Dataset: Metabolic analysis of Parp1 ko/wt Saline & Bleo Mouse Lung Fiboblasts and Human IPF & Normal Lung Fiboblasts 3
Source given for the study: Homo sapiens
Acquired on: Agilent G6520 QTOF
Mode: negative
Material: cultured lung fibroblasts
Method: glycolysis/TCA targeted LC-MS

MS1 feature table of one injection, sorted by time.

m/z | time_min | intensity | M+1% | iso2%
203.065 | 11.61 | 1.4e3 | - | -
286.910 | 11.61 | 7.5e2 | - | -
274.049 | 11.65 | 6.5e2 | - | -
193.049 | 11.66 | 1.0e3 | - | -
204.086 | 11.66 | 6.2e2 | - | -
125.071 | 11.68 | 1.2e3 | - | -
245.032 | 11.68 | 1.2e3 | - | -
219.100 | 11.68 | 8.3e2 | - | -
211.060 | 11.68 | 5.9e2 | - | -
208.934 | 11.71 | 1.1e3 | - | -
248.043 | 11.71 | 6.6e2 | - | -
211.001 | 11.73 | 1.5e3 | - | -
261.057 | 11.75 | 1.6e3 | - | -
208.027 | 11.75 | 1.6e3 | - | -
121.034 | 11.75 | 9.5e2 | - | -
174.054 | 11.75 | 7.3e2 | - | -
192.959 | 11.75 | 5.9e2 | - | -
155.046 | 11.76 | 9.5e2 | - | -
208.066 | 11.81 | 7.8e2 | - | -
196.073 | 11.83 | 8.3e2 | - | -
268.800 | 11.83 | 7.1e2 | - | -
982.410 | 11.83 | 6.9e2 | - | -
152.882 | 11.86 | 7.9e2 | - | -
150.885 | 11.86 | 6.5e2 | - | -
193.052 | 11.88 | 1.1e3 | - | -
143.106 | 11.88 | 9.4e2 | - | -
136.031 | 11.91 | 6.2e2 | - | -
129.090 | 11.93 | 6.6e2 | - | -
232.923 | 11.95 | 1.3e3 | - | -
269.246 | 11.95 | 7.3e2 | - | -
131.045 | 11.95 | 6.3e2 | - | -
299.006 | 11.96 | 7.9e2 | - | -
156.991 | 11.98 | 6.1e2 | - | -
258.846 | 12.01 | 9.2e2 | - | -
171.025 | 12.01 | 6.9e2 | - | -
115.039 | 12.01 | 6.5e2 | - | -
250.835 | 12.03 | 6.2e2 | - | -
984.003 | 12.06 | 1.7e3 | - | -
176.043 | 12.06 | 9.0e2 | - | -
165.039 | 12.08 | 1.4e3 | - | -
967.999 | 12.08 | 1.3e3 | 35 | -
940.003 | 12.08 | 1.1e3 | - | -
322.969 | 12.08 | 6.2e2 | - | -
314.808 | 12.08 | 6.0e2 | - | -
254.961 | 12.08 | 5.9e2 | - | -
143.069 | 12.13 | 6.3e2 | - | -
284.266 | 12.15 | 9.7e2 | - | -
225.096 | 12.15 | 9.1e2 | - | -
304.937 | 12.15 | 6.1e2 | - | -
154.060 | 12.18 | 6.9e2 | - | -
263.012 | 12.20 | 9.7e2 | - | -
176.046 | 12.21 | 1.1e3 | - | -
193.053 | 12.21 | 9.5e2 | - | -
280.978 | 12.23 | 1.3e3 | - | -
131.082 | 12.23 | 9.6e2 | - | -
709.939 | 12.23 | 6.1e2 | - | -
60.018 | 12.23 | 6.0e2 | - | -
340.992 | 12.23 | 6.0e2 | - | -
171.135 | 12.25 | 1.1e3 | - | -
134.898 | 12.25 | 8.5e2 | - | -
469.026 | 12.25 | 6.5e2 | - | -
171.029 | 12.25 | 6.0e2 | - | -
362.977 | 12.26 | 1.3e3 | - | -
127.001 | 12.26 | 1.0e3 | - | -
224.932 | 12.26 | 7.3e2 | - | -
402.974 | 12.26 | 6.0e2 | - | -
231.062 | 12.30 | 6.7e2 | - | -
402.981 | 12.30 | 6.4e2 | - | -
222.936 | 12.31 | 1.6e3 | - | -
257.045 | 12.31 | 6.9e2 | - | -
728.991 | 12.31 | 6.3e2 | - | -
171.025 | 12.33 | 6.9e2 | - | -
152.884 | 12.33 | 6.1e2 | - | -
882.026 | 12.36 | 6.8e2 | - | -
262.929 | 12.38 | 6.6e2 | - | -
256.850 | 12.40 | 1.1e3 | - | -
304.940 | 12.43 | 1.3e3 | - | -
176.044 | 12.43 | 1.1e3 | - | -
198.891 | 12.43 | 1.1e3 | - | -
286.972 | 12.43 | 6.8e2 | - | -
258.985 | 12.43 | 6.6e2 | - | -
204.969 | 12.43 | 6.3e2 | - | -
258.847 | 12.45 | 1.1e3 | - | -
280.896 | 12.45 | 9.1e2 | - | -
328.982 | 12.46 | 1.5e3 | - | -
198.970 | 12.46 | 9.7e2 | - | -
177.037 | 12.46 | 9.1e2 | - | -
238.884 | 12.46 | 7.4e2 | - | -
135.031 | 12.46 | 6.0e2 | - | -
255.107 | 12.48 | 8.4e2 | - | -
208.070 | 12.48 | 6.8e2 | - | -
246.895 | 12.48 | 6.0e2 | - | -
171.137 | 12.50 | 1.2e3 | - | -
410.984 | 12.50 | 1.0e3 | - | -
200.888 | 12.50 | 7.1e2 | - | -
246.047 | 12.50 | 6.9e2 | - | -
755.988 | 12.50 | 6.4e2 | - | -
691.974 | 12.51 | 1.4e3 | - | -
386.940 | 12.51 | 9.4e2 | - | -
129.090 | 12.51 | 7.3e2 | - | -
